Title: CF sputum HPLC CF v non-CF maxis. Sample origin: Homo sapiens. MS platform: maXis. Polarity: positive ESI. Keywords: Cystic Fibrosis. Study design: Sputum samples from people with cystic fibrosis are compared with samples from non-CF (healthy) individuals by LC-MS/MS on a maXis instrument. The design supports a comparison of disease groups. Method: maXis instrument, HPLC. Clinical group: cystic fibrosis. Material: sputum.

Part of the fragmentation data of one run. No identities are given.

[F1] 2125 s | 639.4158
138.0536 | 55
144.0771 | 53
158.9593 | 53
168.0649 | 60
174.9382 | 44
191.1073 | 46
193.9764 | 50
226.9560 | 73
227.0609 | 46
244.2611 | 55
247.2045 | 48
311.3104 | 48
321.0710 | 53
348.9764 | 44
365.1352 | 119
370.2227 | 46
421.2342 | 32
540.8575 | 50
582.3909 | 39
634.0264 | 53
637.4110 | 41
639.4071 | 999

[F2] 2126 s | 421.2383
120.9665 | 31
141.0881 | 113
146.9308 | 24
146.9820 | 999
147.9840 | 50
148.9852 | 24
164.9935 | 43
203.0430 | 262
221.0547 | 625
222.0617 | 74
241.1787 | 50
242.1838 | 28
247.0720 | 35
277.1136 | 40
321.1434 | 997
322.1465 | 143
323.1449 | 36
352.2766 | 26

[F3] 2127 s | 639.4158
121.0139 | 320
133.0910 | 415
138.0559 | 433
158.9594 | 358
177.1196 | 358
184.0773 | 283
185.0733 | 396
198.9617 | 415
226.9479 | 396
227.9484 | 377
237.1649 | 528
247.2014 | 377
282.2817 | 245
283.2669 | 999
350.1956 | 358
355.3787 | 433
363.9261 | 415
365.1250 | 584
453.3470 | 377
636.4445 | 565
637.3900 | 264

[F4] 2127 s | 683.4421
49.9149 | 475
104.1107 | 999
133.0814 | 549
149.0447 | 574
160.9709 | 724
177.1009 | 424
225.0371 | 574
226.9491 | 599
283.2703 | 524
309.2406 | 500
341.0331 | 699
359.0263 | 774
411.3622 | 599
421.2263 | 824
429.1076 | 524
455.0461 | 524
470.0971 | 500
479.1887 | 649
544.8550 | 475
614.4456 | 524
614.5005 | 524
679.4881 | 475

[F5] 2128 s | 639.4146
121.0128 | 37
158.9642 | 89
216.9188 | 45
217.0125 | 41
226.9507 | 89
242.9214 | 33
243.1388 | 45
245.1891 | 43
256.1660 | 47
258.0042 | 43
273.2153 | 37
286.2830 | 41
296.8643 | 39
298.1709 | 43
322.1296 | 45
362.9215 | 39
391.3015 | 41
420.8926 | 37
421.2422 | 37
625.1613 | 47
635.4235 | 39
639.4078 | 999

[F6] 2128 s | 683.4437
133.0869 | 62
163.1169 | 87
184.0765 | 81
185.0381 | 62
223.0699 | 72
226.9512 | 122
228.1255 | 69
230.1147 | 81
239.0957 | 69
264.2581 | 75
284.2983 | 75
292.2348 | 94
321.1384 | 81
342.0139 | 62
362.9240 | 66
381.2789 | 69
401.9285 | 87
421.2429 | 122
479.9591 | 72
500.3998 | 66
680.4728 | 197
683.4346 | 999

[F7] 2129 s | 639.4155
142.9433 | 49
226.9513 | 118
247.2138 | 41
264.2691 | 71
283.2568 | 45
325.2882 | 47
365.1313 | 41
371.1219 | 45
391.2981 | 39
566.9463 | 43
581.3973 | 30
636.4311 | 75
637.4008 | 53
637.4398 | 58
639.4064 | 999

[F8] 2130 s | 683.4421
133.0865 | 47
178.1105 | 56
210.1181 | 52
221.1366 | 47
226.9467 | 43
239.0907 | 47
264.2620 | 54
285.0018 | 38
288.2813 | 43
292.2378 | 56
294.9458 | 85
352.3044 | 52
393.2902 | 45
411.0940 | 36
421.2464 | 65
423.1595 | 49
430.1059 | 31
454.3295 | 49
555.3751 | 47
614.4616 | 31
681.4883 | 31
683.4347 | 999

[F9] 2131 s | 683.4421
133.0867 | 71
142.0580 | 62
148.0898 | 74
221.1559 | 59
226.9482 | 100
264.2762 | 41
288.3117 | 62
341.0256 | 59
347.1698 | 71
354.2326 | 65
365.1485 | 65
415.2057 | 59
421.0069 | 56
421.2281 | 59
429.0920 | 38
546.3635 | 83
559.3127 | 62
614.4427 | 53
680.4553 | 95
681.4578 | 50
683.4327 | 999

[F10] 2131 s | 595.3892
104.0837 | 47
104.1079 | 123
105.1066 | 49
106.1179 | 40
133.0883 | 40
146.9777 | 44
161.0919 | 42
184.0735 | 85
226.9530 | 65
283.0092 | 40
318.2130 | 42
391.3174 | 40
409.3202 | 44
435.1942 | 44
463.2124 | 44
512.2775 | 42
537.2999 | 59
553.1561 | 38
592.4748 | 162
593.3710 | 59
593.4507 | 63
595.3820 | 999

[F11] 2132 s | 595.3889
98.9817 | 36
104.1071 | 123
105.1004 | 40
121.0981 | 45
133.0906 | 45
144.0841 | 40
148.0898 | 38
158.9617 | 61
184.0762 | 101
219.1352 | 52
226.9542 | 35
268.2659 | 42
293.2354 | 45
319.2174 | 61
341.3010 | 36
366.2584 | 36
526.2957 | 59
527.3195 | 45
592.4739 | 45
593.3762 | 101
593.4660 | 45
595.3823 | 999

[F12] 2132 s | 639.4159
115.0816 | 41
121.0085 | 60
121.0610 | 36
146.9814 | 33
158.9767 | 33
184.0577 | 39
223.2036 | 36
226.9500 | 114
227.1956 | 38
242.0488 | 36
256.9929 | 34
264.2759 | 36
282.2705 | 33
352.3119 | 34
364.8862 | 36
365.1317 | 119
437.8984 | 39
534.2838 | 33
635.4396 | 38
637.3344 | 38
637.3824 | 41
639.4097 | 999

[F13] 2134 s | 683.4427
133.0860 | 689
134.0879 | 827
135.0912 | 999
193.1244 | 654
208.0052 | 758
226.9519 | 792
239.0885 | 723
292.2295 | 551
352.2880 | 723
355.0752 | 585
359.0310 | 895
419.1936 | 689
429.0981 | 689
533.3285 | 654
534.2563 | 758
545.4630 | 723
556.3886 | 585
680.4539 | 930

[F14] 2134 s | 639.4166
135.0820 | 38
144.0651 | 36
146.9887 | 31
158.9708 | 38
184.0726 | 33
200.1750 | 33
209.1293 | 43
226.9562 | 126
226.9889 | 45
227.1926 | 38
265.9654 | 31
341.3048 | 36
352.2821 | 31
357.3453 | 33
364.9356 | 35
365.1341 | 98
511.8502 | 31
526.2629 | 36
540.0623 | 33
636.4384 | 41
637.3820 | 50
639.4110 | 999

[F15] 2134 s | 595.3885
104.1074 | 145
105.1151 | 28
154.1780 | 31
162.9393 | 24
179.9967 | 27
184.0712 | 46
211.0991 | 30
226.9516 | 46
250.1673 | 31
277.1367 | 28
285.1808 | 26
320.8607 | 32
323.2271 | 35
381.3178 | 24
434.3817 | 27
496.2769 | 35
525.2873 | 31
526.2877 | 46
537.2936 | 30
592.4771 | 55
593.4041 | 37
595.3828 | 999

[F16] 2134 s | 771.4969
97.0664 | 26
124.9994 | 56
164.0113 | 31
184.0726 | 999
185.0755 | 40
195.0009 | 52
226.9507 | 114
361.2759 | 33
362.9265 | 59
387.2886 | 22
425.2438 | 25
430.9157 | 60
431.9169 | 24
629.5502 | 21
729.4845 | 52
730.4846 | 40
767.5331 | 24
768.4877 | 24
768.5953 | 51
769.5690 | 38
771.4875 | 123

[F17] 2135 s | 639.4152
101.0634 | 36
121.0172 | 34
133.0864 | 42
175.0985 | 36
175.1274 | 34
184.0792 | 34
226.0761 | 47
227.1296 | 40
227.2015 | 34
228.9595 | 40
247.1950 | 36
263.2068 | 34
282.2710 | 34
298.2739 | 34
310.9489 | 36
351.2044 | 42
365.1364 | 52
378.8874 | 40
514.2773 | 38
583.3238 | 42
636.4095 | 34
639.4089 | 999

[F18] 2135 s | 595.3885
104.1075 | 103
125.0016 | 45
167.9806 | 35
184.0671 | 49
185.0705 | 35
216.9276 | 27
236.2380 | 28
265.2751 | 30
317.2065 | 31
320.8608 | 25
334.2162 | 27
471.2744 | 30
526.2995 | 66
527.2834 | 51
533.3559 | 35
577.5090 | 27
592.2506 | 28
592.3698 | 27
592.4625 | 31
593.2913 | 30
593.4688 | 63
595.3813 | 999

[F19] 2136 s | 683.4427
105.1105 | 58
133.0846 | 82
134.0878 | 53
225.0480 | 58
254.0689 | 50
266.2993 | 58
293.2273 | 66
294.9456 | 61
353.2844 | 64
356.0684 | 53
359.0220 | 72
361.0302 | 48
365.1367 | 98
366.1480 | 58
415.2623 | 58
429.2874 | 50
479.2189 | 50
643.6236 | 69
653.5272 | 61
665.5309 | 53
680.4703 | 82
683.4362 | 999

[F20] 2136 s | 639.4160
104.1080 | 42
146.9805 | 59
158.9603 | 42
177.1194 | 52
200.9576 | 50
226.9530 | 118
227.9524 | 83
228.9501 | 52
264.2916 | 55
267.1728 | 46
281.0459 | 44
294.9456 | 42
340.2769 | 44
352.2782 | 46
365.1369 | 210
366.1366 | 83
367.1378 | 44
367.2178 | 46
389.2630 | 57
556.6402 | 50
560.3661 | 48
639.4078 | 999

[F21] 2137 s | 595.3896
104.1064 | 66
105.1105 | 41
109.0979 | 32
127.0460 | 32
184.0724 | 64
221.0996 | 29
224.2444 | 32
226.9514 | 29
252.0985 | 37
252.9167 | 41
257.2670 | 37
283.0225 | 34
317.1922 | 29
318.2270 | 35
321.2346 | 31
526.2839 | 66
528.2942 | 37
554.3301 | 32
592.4619 | 63
593.3760 | 49
593.4747 | 86
595.3826 | 999

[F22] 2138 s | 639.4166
123.0884 | 396
133.0833 | 431
147.0753 | 327
158.9616 | 327
184.0710 | 327
210.1035 | 327
226.9508 | 965
228.9579 | 327
242.9173 | 379
283.2509 | 276
299.1087 | 379
315.2123 | 448
341.2678 | 362
365.1342 | 517
365.1454 | 999
367.2177 | 345
430.9138 | 362
581.4069 | 379
637.4595 | 396

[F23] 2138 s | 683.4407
133.0835 | 38
146.9813 | 40
147.0367 | 38
150.0974 | 56
200.9463 | 38
207.0342 | 50
221.0936 | 40
226.9467 | 70
281.0493 | 36
317.2382 | 38
318.2502 | 34
341.0180 | 44
345.9592 | 40
352.2822 | 36
388.8433 | 40
418.9979 | 38
487.2735 | 58
497.2646 | 38
520.0008 | 38
547.2656 | 54
680.4459 | 36
683.4330 | 999

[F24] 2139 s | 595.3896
104.1067 | 999
105.1097 | 223
133.0860 | 306
167.0636 | 235
167.9814 | 317
183.8985 | 247
184.0792 | 223
185.0786 | 223
187.1427 | 447
226.9527 | 235
264.2600 | 259
294.2427 | 317
358.0897 | 223
392.0255 | 235
409.2275 | 247
526.2851 | 541
526.4132 | 235
538.2893 | 259
586.2661 | 259
592.4185 | 247
592.4695 | 247
593.3663 | 270

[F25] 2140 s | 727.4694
121.1019 | 181
135.1197 | 104
147.1110 | 75
149.1313 | 85
161.1334 | 106
164.0100 | 152
184.0703 | 81
203.1807 | 210
279.2687 | 245
313.2719 | 87
330.2777 | 87
337.2749 | 120
339.2897 | 255
340.2904 | 141
361.2731 | 999
362.2779 | 453
364.2593 | 449
392.2971 | 77
438.3110 | 112
583.5034 | 102
584.4973 | 108
727.4639 | 748

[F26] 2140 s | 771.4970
98.9876 | 24
103.9965 | 24
133.0814 | 26
133.1020 | 26
146.9821 | 49
158.9650 | 27
164.0094 | 85
184.0732 | 999
185.0751 | 141
226.9503 | 166
361.2644 | 46
362.9214 | 124
363.9313 | 38
387.2910 | 31
416.3002 | 39
430.9096 | 78
498.9128 | 39
627.5243 | 25
629.5410 | 35
729.4644 | 35
768.4651 | 29
769.5825 | 28

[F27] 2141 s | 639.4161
133.0861 | 41
139.0224 | 36
149.0990 | 33
175.0986 | 35
188.0305 | 36
226.9507 | 36
264.2660 | 38
281.1028 | 36
283.2636 | 33
283.9232 | 33
286.1352 | 32
295.9369 | 38
301.9767 | 33
308.2694 | 35
329.1942 | 33
333.0834 | 32
351.2158 | 36
353.3652 | 32
368.8925 | 32
473.2492 | 32
483.2580 | 35
639.4079 | 999

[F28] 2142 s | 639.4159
104.1040 | 31
106.0667 | 37
155.0680 | 34
158.9607 | 39
201.1212 | 31
226.9522 | 81
227.1117 | 39
227.9484 | 36
239.1562 | 36
241.0354 | 34
291.2325 | 31
304.1641 | 36
313.1581 | 32
331.2101 | 31
341.3011 | 31
362.9444 | 34
365.1397 | 55
466.2556 | 36
510.9016 | 34
527.2759 | 37
637.0686 | 36
639.4074 | 999

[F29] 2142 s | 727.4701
95.0858 | 62
129.0520 | 57
133.1007 | 89
157.1023 | 65
164.0076 | 108
184.0719 | 61
203.1775 | 106
226.9511 | 64
266.2845 | 90
269.2209 | 60
279.2678 | 125
280.2699 | 62
287.2350 | 58
337.2755 | 67
339.2870 | 150
340.2941 | 81
361.2723 | 999
362.2773 | 275
364.2641 | 231
365.2706 | 89
392.2931 | 74
727.4618 | 479

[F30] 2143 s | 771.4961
104.1081 | 36
124.9995 | 33
138.8302 | 21
164.0081 | 75
167.1022 | 21
184.0730 | 999
185.0750 | 122
186.0805 | 21
195.0045 | 27
226.9508 | 93
294.9417 | 42
361.2736 | 28
362.9242 | 58
430.9165 | 67
628.5400 | 21
629.5453 | 23
631.5406 | 27
730.5002 | 27
768.4934 | 22
768.6080 | 21
769.6063 | 27
771.4878 | 185

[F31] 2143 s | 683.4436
104.1081 | 363
133.0851 | 418
165.0908 | 382
221.1440 | 400
226.9517 | 708
283.2835 | 400
291.2697 | 400
351.2342 | 363
355.1837 | 382
382.2384 | 363
465.2386 | 400
479.8765 | 436
487.2768 | 545
489.2991 | 363
496.2856 | 363
546.3579 | 999
555.3641 | 418
556.3871 | 382
572.4033 | 382
614.4503 | 509
678.5346 | 436
680.4480 | 872

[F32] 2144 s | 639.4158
104.1040 | 25
152.9993 | 47
174.9354 | 30
177.1031 | 27
178.0919 | 29
178.1105 | 31
210.1152 | 26
226.9533 | 100
227.9645 | 25
264.2755 | 26
265.2493 | 26
286.9932 | 27
291.2357 | 26
292.2647 | 29
295.1507 | 25
301.1445 | 25
365.1311 | 40
452.3314 | 26
492.2678 | 25
524.4309 | 26
637.4047 | 35
639.4081 | 999

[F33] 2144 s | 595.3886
99.1162 | 22
104.1064 | 84
129.9895 | 22
144.9206 | 22
156.0623 | 26
179.8100 | 26
184.0743 | 68
226.9562 | 31
242.8258 | 26
247.1982 | 28
275.1742 | 27
283.0862 | 30
448.2981 | 23
500.4488 | 23
526.2856 | 57
537.2822 | 23
592.4114 | 40
592.4861 | 31
593.3735 | 28
593.4173 | 50
593.5103 | 26
595.3810 | 999

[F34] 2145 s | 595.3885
98.9797 | 28
104.1064 | 279
120.9779 | 31
124.9972 | 29
145.1026 | 29
146.9863 | 31
158.9592 | 29
167.9826 | 28
184.0748 | 61
186.0835 | 33
230.1118 | 32
283.0360 | 28
521.3623 | 31
522.3433 | 29
526.2869 | 53
528.3356 | 29
537.3054 | 37
553.4041 | 31
592.4555 | 32
593.3599 | 51
593.4828 | 37
595.3831 | 999

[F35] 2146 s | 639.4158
111.1174 | 31
121.0125 | 28
127.1469 | 30
133.0847 | 28
146.9766 | 27
158.9630 | 27
177.1116 | 28
226.9532 | 40
264.2759 | 23
292.2953 | 27
293.2546 | 30
361.3439 | 30
365.1349 | 99
366.1352 | 27
407.1870 | 28
439.1100 | 27
520.3640 | 30
581.4449 | 18
636.4664 | 30
637.6356 | 27
639.4088 | 999

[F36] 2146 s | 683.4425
104.1092 | 56
133.0929 | 49
184.0739 | 85
186.1323 | 49
192.1916 | 49
226.9492 | 73
249.2098 | 49
253.1097 | 53
301.1962 | 46
320.8642 | 61
342.0250 | 49
352.2372 | 75
353.2885 | 63
355.0788 | 46
359.0241 | 53
371.3594 | 46
430.0747 | 49
441.2373 | 51
538.2341 | 46
614.4738 | 63
680.4645 | 90
683.4327 | 999

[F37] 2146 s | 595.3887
95.0846 | 23
104.1066 | 117
105.1146 | 28
119.0525 | 23
128.0699 | 26
166.0973 | 23
176.9925 | 24
184.0750 | 26
186.0889 | 24
264.2368 | 26
281.1793 | 24
291.1950 | 27
310.1992 | 24
351.2529 | 24
434.4065 | 31
526.2853 | 89
527.2874 | 25
592.4095 | 33
592.4534 | 49
593.3750 | 40
593.4780 | 32
595.3802 | 999

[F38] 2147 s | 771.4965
105.0678 | 22
133.1066 | 20
143.0075 | 20
146.9718 | 22
157.1022 | 21
158.9661 | 52
164.0100 | 68
184.0733 | 999
185.0769 | 97
226.9512 | 137
265.1586 | 20
361.2759 | 46
362.9272 | 103
430.9137 | 55
498.9138 | 22
627.5218 | 25
629.5391 | 50
768.5753 | 28
769.5986 | 35
771.4854 | 151

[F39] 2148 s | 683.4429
133.0872 | 35
160.9279 | 57
184.0670 | 41
226.9547 | 58
235.1300 | 37
257.1713 | 34
265.2751 | 41
287.1447 | 35
293.2273 | 34
341.2972 | 60
351.1856 | 34
355.0749 | 34
359.0119 | 60
371.0911 | 41
467.2345 | 42
487.2648 | 60
496.4214 | 35
503.3056 | 34
546.3526 | 64
547.3560 | 44
680.4562 | 35
683.4327 | 999

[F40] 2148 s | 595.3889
104.1081 | 45
105.0677 | 22
105.1064 | 31
106.1096 | 24
128.9511 | 21
151.0977 | 22
167.9808 | 30
185.0732 | 39
199.0962 | 22
226.9539 | 35
243.1263 | 20
317.1002 | 20
319.2244 | 27
323.3260 | 20
425.8915 | 22
469.2609 | 20
504.4997 | 21
526.2922 | 43
526.4450 | 22
527.2819 | 43
592.4761 | 45
595.3806 | 999

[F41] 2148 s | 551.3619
98.9796 | 22
140.9606 | 22
173.0289 | 26
225.1056 | 22
240.0978 | 24
258.0999 | 22
269.2990 | 25
328.9559 | 24
359.2342 | 22
376.3914 | 38
377.3954 | 19
395.4062 | 27
453.9987 | 32
465.2402 | 21
519.2803 | 26
538.2661 | 22
548.3708 | 41
549.3317 | 21
551.3542 | 999

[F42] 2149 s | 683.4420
158.9617 | 77
158.9792 | 44
177.1116 | 44
177.1857 | 44
225.0387 | 46
226.0493 | 52
277.1235 | 48
288.9163 | 46
349.2325 | 46
355.0747 | 48
356.0749 | 70
359.0304 | 50
401.3846 | 46
487.2795 | 72
526.2835 | 70
538.2664 | 46
546.3466 | 83
564.5251 | 46
615.4413 | 46
615.5794 | 46
679.4723 | 52
683.4349 | 999

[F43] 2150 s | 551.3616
120.9647 | 23
123.1193 | 28
146.9766 | 26
184.0712 | 22
200.0906 | 23
219.2147 | 22
301.1445 | 24
345.9780 | 24
376.2681 | 34
391.3297 | 27
425.2396 | 22
466.2545 | 16
489.2816 | 37
489.3519 | 24
493.3314 | 29
506.4130 | 22
509.2580 | 23
537.9943 | 27
548.3804 | 17
549.3355 | 63
551.3546 | 999

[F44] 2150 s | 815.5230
98.9817 | 22
177.1161 | 20
184.0732 | 999
185.0765 | 103
419.1772 | 32
508.3925 | 27
546.3464 | 22
812.6049 | 27

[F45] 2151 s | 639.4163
121.0151 | 24
127.0797 | 29
133.0814 | 29
137.0090 | 23
139.1513 | 25
154.0052 | 22
174.1344 | 22
174.9381 | 24
184.0750 | 48
204.0898 | 28
226.9543 | 41
248.2152 | 23
264.2667 | 23
265.1004 | 25
283.2602 | 29
302.2185 | 28
365.1180 | 24
366.1351 | 24
635.0629 | 29
636.2459 | 23
637.4366 | 30
639.4088 | 999

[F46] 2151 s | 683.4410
105.0678 | 34
129.9805 | 36
146.9887 | 34
165.0781 | 34
177.1135 | 51
199.1216 | 31
221.0794 | 41
226.9530 | 39
300.2241 | 36
301.0549 | 33
321.1172 | 38
352.2424 | 38
353.2820 | 83
357.0710 | 33
401.9825 | 38
429.0862 | 34
546.2574 | 34
546.3463 | 46
614.4621 | 33
615.3823 | 34
615.8608 | 41
683.4318 | 999

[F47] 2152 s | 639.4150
104.1060 | 27
115.0750 | 26
121.0631 | 35
131.0662 | 28
158.9590 | 31
168.0648 | 28
169.0792 | 26
217.1853 | 26
226.9512 | 61
227.2030 | 28
248.2245 | 30
264.2755 | 28
283.2568 | 52
328.1920 | 31
333.2430 | 31
357.3479 | 53
358.3494 | 37
365.1521 | 32
521.4258 | 28
593.1607 | 28
636.4319 | 44
639.4073 | 999

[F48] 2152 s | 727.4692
107.0847 | 84
119.0880 | 133
135.1163 | 137
149.1293 | 109
161.0946 | 99
164.0067 | 95
203.1788 | 200
226.9519 | 124
261.2582 | 109
269.2290 | 109
279.2665 | 130
291.2324 | 101
337.2699 | 97
339.2875 | 459
340.2913 | 103
361.2711 | 999
362.2753 | 492
363.2808 | 135
364.2644 | 452
365.2615 | 143
526.2747 | 107
583.5038 | 120

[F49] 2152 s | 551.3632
115.9577 | 20
120.9735 | 27
133.0860 | 20
153.1453 | 23
164.0120 | 20
200.0990 | 25
258.1436 | 24
286.2057 | 26
287.1920 | 24
288.2914 | 25
336.9296 | 27
341.1835 | 22
386.2564 | 20
425.2055 | 27
453.1987 | 27
506.4112 | 18
511.2790 | 20
512.2100 | 22
548.3881 | 17
549.3414 | 37
551.3555 | 999

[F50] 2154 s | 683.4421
87.0237 | 244
134.0856 | 223
146.9790 | 308
186.0835 | 297
204.9627 | 213
221.0860 | 234
226.9529 | 213
256.1426 | 223
289.2509 | 223
291.2258 | 223
298.9095 | 213
311.2109 | 244
352.2422 | 266
352.2796 | 999
353.2530 | 255
366.1406 | 234
487.2915 | 287
488.2707 | 287
493.2874 | 255
614.4849 | 308
679.4517 | 276
679.5605 | 234

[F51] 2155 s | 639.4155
155.0680 | 26
158.9601 | 28
184.0675 | 42
226.9484 | 84
227.9474 | 24
247.2060 | 24
250.1548 | 27
282.0536 | 24
282.2751 | 38
289.9041 | 24
291.2393 | 28
310.3104 | 23
311.2016 | 23
352.2935 | 25
353.2569 | 25
357.3420 | 38
362.9370 | 22
365.1451 | 36
472.4106 | 23
581.3955 | 46
637.3784 | 25
639.4089 | 999

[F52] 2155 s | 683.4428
146.9810 | 43
155.1002 | 35
163.2034 | 37
178.0841 | 37
184.0767 | 37
188.0960 | 39
275.1183 | 37
292.2255 | 39
336.9335 | 41
352.2834 | 128
370.1997 | 39
401.3789 | 37
413.2637 | 44
431.0775 | 39
469.1322 | 41
469.3561 | 41
488.2885 | 57
546.3661 | 69
614.4633 | 48
680.4578 | 41
680.9091 | 43
683.4340 | 999

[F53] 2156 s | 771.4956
120.9655 | 36
146.9791 | 24
158.9606 | 29
164.0089 | 26
184.0735 | 999
185.0751 | 109
186.0836 | 22
195.0012 | 49
226.9538 | 135
294.9377 | 35
361.2711 | 24
362.9295 | 111
416.2924 | 23
430.9111 | 48
566.8709 | 23
629.5449 | 39
630.5670 | 22
631.5643 | 20
729.4868 | 33
729.5765 | 21
768.5797 | 29
771.4894 | 211

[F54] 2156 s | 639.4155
133.0884 | 28
135.0913 | 22
149.1370 | 24
161.1122 | 19
168.0675 | 19
171.0654 | 20
175.0934 | 20
179.1230 | 20
191.1046 | 23
227.9545 | 19
254.2372 | 22
289.0314 | 20
296.1765 | 20
329.2917 | 21
341.2976 | 24
353.2793 | 21
357.3431 | 44
363.2742 | 19
367.2830 | 21
391.2994 | 24
407.3037 | 20
639.4082 | 999

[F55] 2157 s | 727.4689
95.0846 | 68
105.0719 | 64
117.0695 | 76
119.0884 | 76
121.1026 | 65
135.1126 | 94
146.9791 | 60
164.0076 | 144
175.1499 | 63
184.0711 | 106
189.1603 | 55
203.1804 | 128
213.1580 | 58
279.2679 | 130
339.2895 | 402
361.2737 | 999
362.2762 | 420
364.2612 | 235
526.2847 | 65
561.5174 | 55
583.5108 | 57
727.4581 | 668

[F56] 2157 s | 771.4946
115.9279 | 21
145.1098 | 23
164.0080 | 44
184.0738 | 999
185.0763 | 92
186.0797 | 32
195.0016 | 32
226.9527 | 90
294.9345 | 25
361.2680 | 50
362.9253 | 90
363.9245 | 28
387.2843 | 42
430.9112 | 62
629.5343 | 31
629.5690 | 26
631.5562 | 21
768.5126 | 23
768.6091 | 23
769.4951 | 21
771.4845 | 211

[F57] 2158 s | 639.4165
55.0008 | 19
104.1040 | 20
125.0238 | 21
133.0869 | 24
136.1052 | 22
144.0674 | 20
168.1009 | 20
226.9529 | 32
258.0394 | 23
265.2752 | 23
282.2751 | 34
283.2970 | 20
294.9322 | 21
304.9933 | 22
311.2260 | 24
358.3527 | 22
365.1361 | 28
480.3819 | 26
582.3832 | 20
604.8094 | 20
636.4353 | 70
639.4073 | 999

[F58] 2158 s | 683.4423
123.0355 | 30
149.0835 | 34
166.0937 | 30
179.1202 | 28
184.0731 | 37
242.9250 | 28
263.1456 | 35
292.2360 | 28
292.3293 | 26
299.0667 | 24
300.0587 | 30
342.0214 | 29
354.2140 | 25
357.0710 | 25
359.0197 | 25
406.9384 | 29
426.0026 | 26
487.2787 | 68
523.0297 | 28
546.2341 | 26
546.3547 | 38
683.4349 | 999

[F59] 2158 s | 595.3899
104.1079 | 999
105.1004 | 202
106.1117 | 202
133.0837 | 202
158.9601 | 234
179.1761 | 202
184.0723 | 787
185.0787 | 213
216.9276 | 255
221.1175 | 244
226.9522 | 542
255.2366 | 213
264.2682 | 362
293.2411 | 234
319.2281 | 223
435.1943 | 202
445.8768 | 234
526.2864 | 925
527.2916 | 574
592.4707 | 340
593.4271 | 223
593.4711 | 468

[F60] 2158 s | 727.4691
95.0852 | 98
97.0639 | 86
107.0831 | 86
109.1000 | 84
119.0854 | 106
137.1303 | 88
149.1332 | 82
164.0098 | 143
184.0723 | 156
203.1765 | 106
266.2829 | 106
279.2666 | 92
337.2756 | 131
339.2884 | 354
340.2971 | 86
361.2735 | 999
362.2758 | 242
364.2609 | 334
365.2610 | 143
526.2908 | 88
583.5140 | 96
727.4589 | 780

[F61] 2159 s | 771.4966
124.9981 | 30
131.0958 | 22
145.1026 | 24
157.1008 | 24
164.0094 | 55
184.0730 | 999
185.0748 | 89
186.0771 | 22
195.0042 | 70
226.9522 | 123
294.9409 | 33
361.2749 | 26
362.9261 | 94
387.2896 | 28
430.9125 | 43
498.9168 | 24
629.5511 | 22
631.5629 | 22
729.4902 | 25
730.5007 | 21
768.5903 | 27
771.4892 | 292

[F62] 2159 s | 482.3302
95.0888 | 52
98.1054 | 37
103.0761 | 34
109.1012 | 46
110.1060 | 60
111.1147 | 46
126.1401 | 36
133.0814 | 39
137.1340 | 86
139.1096 | 85
149.0422 | 34
155.0110 | 46
185.1382 | 42
267.2711 | 57
285.2752 | 149
292.1662 | 37
299.0641 | 42
303.2943 | 54
310.3044 | 47
341.3060 | 999
342.3074 | 216
346.2591 | 39

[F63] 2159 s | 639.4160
104.1101 | 20
159.9709 | 24
177.1142 | 22
254.2528 | 27
267.2736 | 20
284.3352 | 25
290.2526 | 20
312.3001 | 21
337.1048 | 22
349.2696 | 20
352.2790 | 20
357.3463 | 42
358.3407 | 30
362.9237 | 38
365.1399 | 42
391.3134 | 20
494.4359 | 21
631.5004 | 20
634.1862 | 21
634.4515 | 21
637.4247 | 20
639.4066 | 999
